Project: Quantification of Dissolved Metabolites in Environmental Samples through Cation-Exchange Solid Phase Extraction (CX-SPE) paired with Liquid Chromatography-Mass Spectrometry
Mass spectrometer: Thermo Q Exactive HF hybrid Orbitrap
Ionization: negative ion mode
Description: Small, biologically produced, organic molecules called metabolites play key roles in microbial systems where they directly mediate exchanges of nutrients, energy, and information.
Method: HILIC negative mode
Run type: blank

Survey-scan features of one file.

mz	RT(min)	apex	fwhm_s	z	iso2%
116.927	0.05	2.2e5	4	-	-
87.924	0.05	1.4e5	4	-	-
104.927	0.05	1.1e5	4	-	-
73.016	0.10	1.2e5	5	-	-
212.018	0.12	1.4e5	25	-	-
211.277	0.12	9.9e4	17	-	-
198.022	0.12	9.8e4	3	-	-
212.877	0.12	9.6e4	19	-	-
91.041	0.12	6.3e4	5	-	-
135.035	0.12	5.1e4	9	-	-
101.982	0.12	4.2e4	4	-	-
115.920	0.13	2.3e5	4	-	-
62.984	0.13	1.4e5	5	-	-
94.004	0.13	1.2e5	12	-	-
99.008	0.13	9.4e4	14	-	-
148.112	0.13	9.3e4	22	-	-
137.023	0.13	7.2e4	8	-	-
93.018	0.13	5.3e4	5	-	-
94.994	0.13	3.7e4	9	-	-
96.008	0.15	2.3e5	52	-	-
87.008	0.15	2.1e5	457	-	-
89.013	0.15	2.1e5	9	-	-
112.985	0.15	1.8e5	8	-	-
72.992	0.15	1.6e5	11	-	-
63.991	0.15	1.6e5	7	-	-
165.019	0.15	1.3e5	11	-	-
87.019	0.15	8.4e4	6	-	-
100.003	0.15	7.9e4	8	-	-
122.024	0.15	6.7e4	20	-	-
98.955	0.15	5.6e4	11	-	-
85.003	0.15	4.5e4	9	-	-
129.018	0.15	4.1e4	16	-	-
157.086	0.15	4.0e4	12	-	-
203.057	0.15	3.9e4	10	-	-
141.018	0.15	3.8e4	8	-	-
200.094	0.16	1.9e5	7	-	-
184.062	0.16	1.8e5	12	-	-
174.078	0.16	1.7e5	25	-	-
133.040	0.16	1.7e5	7	-	-
119.024	0.16	1.5e5	10	-	-
183.067	0.16	1.4e5	6	-	-
210.078	0.16	1.4e5	11	-	-
104.024	0.16	1.3e5	7	-	-
142.040	0.16	1.3e5	20	-	-
95.060	0.16	1.2e5	7	-	-
174.067	0.16	1.2e5	6	-	-
223.073	0.16	1.1e5	6	-	-
84.019	0.16	1.1e5	23	-	-
122.071	0.16	1.0e5	14	-	-
155.035	0.16	9.8e4	6	-	-
211.074	0.16	9.5e4	12	-	-
146.046	0.16	9.2e4	7	-	-
187.098	0.16	9.1e4	13	-	-
115.029	0.16	9.1e4	9	-	-
215.068	0.16	7.4e4	6	-	-
242.105	0.16	7.2e4	8	-	-
192.911	0.16	7.0e4	8	-	-
159.030	0.16	6.9e4	10	-	-
178.073	0.16	6.6e4	6	-	-
158.035	0.16	6.5e4	6	-	-
176.094	0.16	6.4e4	26	-	-
200.057	0.16	6.2e4	12	-	-
134.046	0.16	6.2e4	10	-	-
143.070	0.16	6.2e4	25	-	-
257.116	0.16	6.2e4	16	-	-
252.100	0.16	6.1e4	5	-	-
205.073	0.16	6.1e4	30	-	-
189.041	0.16	4.8e4	9	-	-
143.915	0.16	4.5e4	13	-	-
196.903	0.16	4.4e4	10	-	-
128.009	0.16	4.1e4	14	-	-
135.019	0.16	3.8e4	9	-	-
151.039	0.16	3.6e4	5	-	-
146.071	0.18	2.5e5	11	-	-
135.067	0.18	2.4e5	12	-	-
162.078	0.18	2.3e5	12	-	-
195.906	0.18	2.3e5	7	-	-
202.073	0.18	2.3e5	8	-	-
123.067	0.18	2.2e5	7	-	-
114.019	0.18	2.2e5	8	-	-
134.071	0.18	2.1e5	8	-	-
161.083	0.18	2.1e5	7	-	-
187.062	0.18	1.9e5	12	-	-
92.049	0.18	1.8e5	37	-	-
190.073	0.18	1.8e5	20	-	-
119.060	0.18	1.7e5	9	-	-
122.967	0.18	1.7e5	102	-	-
173.046	0.18	1.6e5	7	-	-
74.024	0.18	1.6e5	14	-	-
111.019	0.18	1.5e5	14	-	-
161.046	0.18	1.5e5	8	-	-
135.055	0.18	1.5e5	12	-	-
185.083	0.18	1.4e5	12	-	-
156.056	0.18	1.4e5	30	-	-
225.089	0.18	1.4e5	7	-	-
160.062	0.18	1.4e5	7	-	-
113.035	0.18	1.4e5	27	-	-
94.029	0.18	1.3e5	26	-	-
204.089	0.18	1.3e5	21	-	-
158.046	0.18	1.3e5	11	-	-
148.062	0.18	1.2e5	14	-	-
164.082	0.18	1.1e5	9	-	-
127.050	0.18	1.1e5	12	-	-
228.089	0.18	1.1e5	5	-	-
188.093	0.18	1.1e5	8	-	-
158.072	0.18	1.1e5	21	-	-
191.093	0.18	1.0e5	8	-	-
239.105	0.18	1.0e5	20	-	-
152.046	0.18	9.8e4	20	-	-
135.030	0.18	9.7e4	8	-	-
102.055	0.18	9.6e4	30	-	-
176.082	0.18	9.5e4	12	-	-
191.057	0.18	9.5e4	6	-	-
203.093	0.18	9.4e4	8	-	-
151.062	0.18	9.0e4	12	-	-
164.046	0.18	9.0e4	20	-	-
243.100	0.18	8.7e4	30	-	-
147.030	0.18	8.6e4	11	-	-
149.082	0.18	8.4e4	7	-	-
237.089	0.18	7.9e4	24	-	-
140.046	0.18	7.7e4	23	-	-
227.105	0.18	7.6e4	6	-	-
61.036	0.18	7.4e4	21	-	-
123.019	0.18	7.3e4	13	-	-
176.057	0.18	6.9e4	44	-	-
229.084	0.18	6.9e4	5	-	-
172.051	0.18	6.9e4	9	-	-
112.039	0.18	6.0e4	29	-	-
281.249	0.18	5.9e4	46	-	-
96.044	0.18	5.7e4	9	-	-
218.105	0.18	5.3e4	24	-	-
180.077	0.18	5.1e4	43	-	-
112.003	0.18	4.8e4	12	-	-
112.051	0.18	4.0e4	13	-	-
61.115	0.19	2.1e5	29	-	-
112.998	0.19	1.6e5	19	-	-
167.053	0.19	1.1e5	7	-	-
212.134	0.19	1.0e5	14	-	-
84.044	0.19	1.0e5	20	-	-
199.073	0.19	8.9e4	21	-	-
150.030	0.19	8.2e4	9	-	-
193.073	0.19	7.7e4	12	-	-
178.062	0.19	7.4e4	10	-	-
93.045	0.19	7.3e4	19	-	-
226.073	0.19	6.2e4	9	-	-
137.071	0.19	5.3e4	24	-	-
126.066	0.19	4.4e4	6	-	-
116.958	0.21	5.0e4	23	-	-
326.188	0.21	4.5e4	8	-	-
124.003	0.21	4.0e4	5	-	-
100.960	0.21	3.3e4	9	-	-
188.939	0.23	8.9e4	59	-	-
179.057	0.23	8.5e4	12	-	-
76.003	0.23	7.5e4	26	-	-
166.957	0.23	7.3e4	79	-	-
82.960	0.23	7.0e4	20	-	-
108.044	0.23	5.2e4	18	-	-
61.027	0.24	8.6e4	26	-	-
152.071	0.24	5.5e4	30	-	-
96.969	0.24	5.5e4	40	-	-
239.113	0.24	5.4e4	84	-	-
225.077	0.24	4.5e4	22	-	-
127.075	0.24	4.0e4	17	-	-
125.071	0.26	5.1e4	25	-	-
207.050	0.26	3.9e4	24	-	-
61.017	0.27	7.4e4	12	-	-
126.904	0.27	3.3e4	8	-	-
157.011	0.29	6.0e4	35	-	-
129.055	0.31	7.3e4	47	-	-
166.014	0.31	4.7e4	16	-	-
212.131	0.32	8.4e4	16	-	-
119.035	0.32	6.8e4	15	-	-
110.939	0.34	5.2e4	13	-	-
175.098	0.34	3.6e4	25	-	-
72.008	0.35	1.8e5	65	-	-
187.073	0.35	8.1e4	19	-	-
122.054	0.35	4.2e4	9	-	-
132.019	0.35	3.6e4	9	-	-
128.034	0.37	1.2e5	32	-	-
117.091	0.37	1.2e5	55	-	-
178.073	0.38	5.4e4	9	-	-
160.070	0.38	4.3e4	15	-	-
192.089	0.38	4.0e4	9	-	-
112.003	0.38	3.7e4	9	-	-
177.041	0.38	3.7e4	9	-	-
214.109	0.38	3.6e4	14	-	-
386.182	0.38	3.5e4	9	-	-
117.045	0.40	8.4e4	25	-	-
201.089	0.40	7.8e4	9	-	-
250.145	0.40	6.0e4	30	-	-
227.324	0.40	5.3e4	5	-	-
123.030	0.40	5.0e4	17	-	-
269.103	0.40	4.6e4	45	-	-
134.054	0.40	4.5e4	32	-	-
112.051	0.40	4.3e4	10	-	-
266.116	0.40	4.1e4	19	-	-
226.085	0.40	3.8e4	8	-	-
170.101	0.40	3.7e4	23	-	-
132.039	0.40	3.6e4	26	-	-
141.066	0.42	4.1e4	6	-	-
123.067	0.43	2.5e5	11	-	-
210.078	0.43	1.7e5	13	-	-
133.059	0.43	9.3e4	12	-	-
251.105	0.43	7.0e4	25	-	-
223.073	0.43	6.2e4	27	-	-
241.084	0.43	6.1e4	20	-	-
170.046	0.43	5.6e4	23	-	-
159.030	0.43	5.3e4	32	-	-
149.054	0.43	5.3e4	8	-	-
240.100	0.43	5.3e4	10	-	-
158.035	0.43	5.0e4	18	-	-
153.066	0.43	4.4e4	10	-	-
126.904	0.43	4.4e4	5	-	-
172.051	0.43	4.3e4	16	-	-
134.046	0.43	4.2e4	19	-	-
103.029	0.43	4.0e4	20	-	-
121.059	0.45	6.7e4	21	-	-
61.006	0.47	3.5e4	10	-	-
226.181	0.47	3.4e4	12	-	-
148.952	0.48	2.0e5	143	-	-
242.105	0.48	5.0e4	42	-	-
285.271	0.48	4.0e4	60	-	-
162.959	0.50	6.6e4	46	-	-
149.071	0.50	4.0e4	22	-	-
164.057	0.51	4.8e4	10	-	-
129.045	0.51	4.5e4	16	-	-
111.044	0.51	3.4e4	39	-	-
127.039	0.53	3.7e4	18	-	-
91.021	0.54	1.6e5	31	-	-
212.134	0.54	7.4e4	25	-	-
125.899	0.54	4.1e4	10	-	-
115.006	0.54	3.7e4	12	-	-
254.116	0.54	3.6e4	6	-	-
162.893	0.56	3.4e4	23	-	-
61.002	0.57	1.7e5	7	-	-
167.053	0.57	1.5e5	45	-	-
61.027	0.57	7.0e4	13	-	-
104.024	0.59	1.1e5	19	-	-
108.045	0.59	4.1e4	12	-	-
113.023	0.59	3.3e4	24	-	-
123.067	0.61	2.0e5	8	-	-
95.975	0.61	1.2e5	102	-	-
69.008	0.61	1.0e5	20	-	-
79.029	0.61	8.9e4	8	-	-
84.027	0.61	6.1e4	27	-	-
136.991	0.61	5.8e4	51	-	-
154.061	0.61	4.1e4	27	-	-
328.156	0.62	5.6e4	56	-	-
164.065	0.62	3.6e4	6	-	-
229.063	0.64	7.1e4	83	-	-
225.077	0.64	4.8e4	24	-	-
127.075	0.64	4.0e4	30	-	-
379.138	0.64	3.9e4	19	-	-
382.207	0.64	3.8e4	11	-	-
139.975	0.64	3.8e4	21	-	-
257.240	0.64	3.5e4	15	-	-
227.057	0.64	3.5e4	32	-	-
100.039	0.65	2.0e5	85	-	-
269.249	0.65	4.2e4	18	-	-
474.287	0.65	4.1e4	7	-	-
243.088	0.65	3.9e4	14	-	-
232.084	0.65	3.3e4	9	-	-
108.019	0.67	1.8e5	19	-	-
94.040	0.67	6.2e4	5	-	-
170.046	0.67	4.4e4	17	-	-
91.039	0.68	4.5e4	41	-	-
76.987	0.70	8.3e4	22	-	-
137.054	0.70	4.6e4	26	-	-
61.004	0.72	5.1e4	15	-	-
151.039	0.72	4.1e4	40	-	-
227.297	0.73	5.2e4	8	-	-
157.086	0.73	4.0e4	24	-	-
115.050	0.75	4.3e4	15	-	-
201.113	0.75	3.4e4	7	-	-
192.089	0.76	3.6e4	5	-	-
239.093	0.76	3.4e4	35	-	-
164.057	0.76	3.4e4	15	-	-
220.084	0.76	3.3e4	7	-	-
96.044	0.78	4.1e4	18	-	-
164.065	0.78	3.7e4	33	-	-
178.073	0.79	4.6e4	17	-	-
226.010	0.79	4.6e4	46	-	-
61.026	0.81	5.0e4	6	-	-
215.068	0.81	3.5e4	22	-	-
312.012	0.83	8.0e4	54	-	-
148.070	0.83	3.8e4	19	-	-
152.034	0.83	3.3e4	35	-	-
122.054	0.83	3.3e4	8	-	-
141.000	0.84	1.5e5	32	-	-
272.019	0.84	1.5e5	87	-	-
395.091	0.84	3.6e4	23	-	-
183.004	0.84	3.6e4	15	-	-
260.129	0.86	5.9e4	78	-	-
227.291	0.86	5.3e4	8	-	-
61.004	0.86	5.2e4	16	-	-
93.017	0.86	3.9e4	45	-	-
214.109	0.86	3.8e4	7	-	-
173.957	0.86	3.5e4	8	-	-
147.056	0.87	4.9e4	24	-	-
162.030	0.87	3.6e4	41	-	-
134.046	0.89	4.6e4	15	-	-
139.937	0.90	3.4e4	7	-	-
339.905	0.92	6.7e4	46	-	-
207.050	0.92	4.5e4	15	-	-
251.105	0.92	3.5e4	22	-	-
188.082	0.94	3.8e4	8	-	-
212.133	0.95	5.7e4	18	-	-
61.010	0.97	5.2e4	13	-	-
227.285	0.97	5.1e4	6	-	-
158.035	0.97	4.5e4	21	-	-
197.083	0.97	4.2e4	15	-	-
213.015	0.97	3.9e4	24	-	-
292.192	0.97	3.7e4	11	-	-
167.053	0.98	1.0e5	8	-	-
167.836	0.98	3.6e4	26	-	-
257.240	1.03	3.6e4	34	-	-
61.017	1.05	8.6e4	5	-	-
184.109	1.05	7.2e4	38	-	-
421.169	1.05	5.0e4	48	-	-
198.954	1.05	3.5e4	25	-	-
117.055	1.06	5.0e4	12	-	-
269.249	1.06	4.5e4	9	-	-
82.960	1.06	4.1e4	17	-	-
392.997	1.06	3.5e4	46	-	-
223.074	1.08	5.9e4	5	-	-
172.070	1.08	5.6e4	70	-	-
100.960	1.08	4.8e4	6	-	-
252.100	1.08	4.2e4	9	-	-
257.116	1.08	3.7e4	16	-	-
231.100	1.08	3.6e4	8	-	-
214.109	1.08	3.5e4	9	-	-
96.044	1.08	3.5e4	9	-	-
136.862	1.08	3.3e4	11	-	-
239.093	1.11	3.3e4	14	-	-
167.053	1.12	1.1e5	5	-	-
76.003	1.12	4.0e4	16	-	-
158.035	1.12	3.3e4	8	-	-
159.030	1.14	5.4e4	13	-	-
172.051	1.14	4.4e4	36	-	-
112.051	1.14	3.8e4	14	-	-
134.054	1.14	3.7e4	5	-	-
93.028	1.14	3.6e4	15	-	-
137.071	1.14	3.6e4	13	-	-
139.062	1.14	3.5e4	36	-	-
258.921	1.14	3.5e4	11	-	-
97.003	1.14	3.3e4	19	-	-
139.975	1.16	3.5e4	30	-	-
109.051	1.17	9.3e4	10	-	-
115.050	1.17	4.3e4	20	-	-
179.093	1.17	3.8e4	19	-	-
126.030	1.17	3.8e4	15	-	-
379.138	1.17	3.6e4	17	-	-
183.004	1.20	3.4e4	19	-	-
227.270	1.23	3.9e4	8	-	-
61.002	1.25	1.7e5	6	-	-
169.834	1.27	4.1e4	33	-	-
265.148	1.30	7.5e4	42	-	-
173.957	1.30	4.5e4	28	-	-
212.134	1.31	5.7e4	8	-	-
393.009	1.31	3.8e4	74	-	-
311.169	1.33	2.3e5	41	1	-
218.068	1.33	3.8e4	8	-	-
108.019	1.34	1.9e5	5	-	-
119.060	1.34	1.4e5	5	-	-
104.024	1.34	1.3e5	5	-	-
135.030	1.34	9.2e4	5	-	-
297.153	1.34	9.1e4	15	-	-
227.265	1.34	5.4e4	7	-	-
61.009	1.34	5.0e4	14	-	-
240.089	1.34	4.0e4	8	-	-
180.077	1.34	3.8e4	9	-	-
162.030	1.34	3.6e4	8	-	-
93.019	1.34	3.4e4	7	-	-
93.008	1.36	2.5e5	5	-	-
89.013	1.36	2.2e5	5	-	-
116.024	1.36	2.2e5	5	-	-
142.040	1.36	9.6e4	7	-	-
155.035	1.36	7.9e4	5	-	-
239.060	1.36	7.4e4	17	-	-
178.054	1.36	5.7e4	20	-	-
129.045	1.36	5.4e4	6	-	-
131.061	1.36	5.1e4	9	-	-
334.182	1.36	4.8e4	7	-	-
254.104	1.36	4.2e4	18	-	-
195.067	1.36	4.1e4	8	-	-
112.014	1.36	3.9e4	6	-	-
226.073	1.36	3.7e4	12	-	-
253.083	1.38	1.1e5	7	-	-
326.188	1.38	4.8e4	23	-	-
252.100	1.38	3.8e4	9	-	-
252.088	1.39	2.0e5	8	-	-
236.093	1.39	5.4e4	10	-	-
241.217	1.39	5.2e4	14	-	-
269.103	1.39	4.2e4	33	-	-
313.079	1.39	4.0e4	6	-	-
293.176	1.41	1.8e5	11	-	-
251.096	1.41	8.2e4	6	-	-
207.139	1.41	6.9e4	8	-	-
239.129	1.42	1.4e5	7	-	-
195.139	1.42	5.8e4	7	-	-
